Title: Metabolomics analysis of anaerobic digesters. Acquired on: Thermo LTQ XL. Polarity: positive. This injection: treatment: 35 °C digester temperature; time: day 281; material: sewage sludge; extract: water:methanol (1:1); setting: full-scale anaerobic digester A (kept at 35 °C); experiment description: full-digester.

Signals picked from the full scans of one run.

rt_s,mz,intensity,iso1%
860,287.116,1.0e5,-
860,301.008,7.8e4,-
860,185.046,6.8e4,-
860,166.051,3.5e4,-
860,225.072,2.8e4,-
860,203.040,2.5e4,-
860,180.974,1.5e4,-
860,307.062,1.3e4,-
860,303.005,1.3e4,-
860,414.955,1.2e4,-
860,98.000,9.0e3,-
860,204.994,8.4e3,-
860,246.181,8.4e3,-
861,225.021,1.9e4,-
861,164.140,1.6e4,-
861,342.034,1.5e4,-
861,302.305,9.4e3,-
861,200.031,9.4e3,-
861,139.999,8.3e3,-
862,165.109,3.1e5,-
862,175.118,3.1e4,-
862,262.977,1.9e4,-
862,240.987,1.8e4,-
863,300.024,2.8e4,-
863,240.986,2.2e4,-
863,206.027,2.1e4,-
863,398.975,1.8e4,-
863,284.011,1.5e4,-
863,193.142,1.4e4,-
863,204.053,1.3e4,-
863,80.993,1.3e4,-
863,100.112,8.0e3,-
864,124.024,5.0e4,-
864,322.990,4.3e4,-
864,284.046,1.5e4,-
864,455.348,1.3e4,-
864,206.992,1.2e4,-
864,288.118,1.1e4,-
864,203.069,1.1e4,-
864,165.965,1.0e4,-
864,186.049,9.3e3,-
864,283.017,9.3e3,-
865,326.068,1.7e4,-
865,223.010,9.8e3,-
866,458.997,9.9e3,-
866,157.997,8.0e3,-
867,131.162,1.2e4,-
867,163.132,1.1e4,-
867,218.943,1.0e4,-
867,66.149,9.8e3,-
867,159.015,9.2e3,-
868,60.045,1.2e4,-
868,143.018,1.1e4,-
868,158.001,8.3e3,-
869,123.091,3.5e5,-
869,59.059,2.9e4,-
871,286.121,1.5e4,-
871,261.130,1.0e4,-
872,98.975,3.3e4,-
872,199.001,2.3e4,-
872,306.264,7.9e3,-
873,146.093,2.3e4,-
873,200.041,1.8e4,-
873,82.026,1.5e4,-
873,143.994,1.3e4,-
873,200.105,1.3e4,-
873,69.044,9.8e3,-
874,159.999,2.5e4,-
874,200.012,1.8e4,-
874,124.095,1.6e4,-
874,198.483,8.2e3,-
874,200.026,5.0e4,-
874,164.103,4.3e4,-
874,105.042,3.0e4,-
874,222.026,1.4e4,-
874,158.991,8.5e3,-
875,200.028,3.2e4,-
875,164.049,2.0e4,-
875,164.171,2.0e4,-
875,164.079,1.9e4,-
875,223.010,1.3e4,-
875,117.113,1.1e4,-
876,166.106,2.1e5,-
876,260.044,1.5e5,-
876,204.015,7.9e4,-
876,81.520,3.6e4,-
876,358.012,2.8e4,-
876,146.093,2.2e4,-
877,298.994,3.0e4,-
877,277.477,2.6e4,-
877,158.983,2.4e4,-
877,192.052,1.8e4,-
877,86.517,1.7e4,-
877,102.033,1.7e4,-
877,151.096,1.5e4,-
877,181.981,1.0e4,-
877,286.483,1.0e4,-
877,274.274,1.0e4,-
877,398.989,9.4e3,-
878,183.047,4.3e4,-
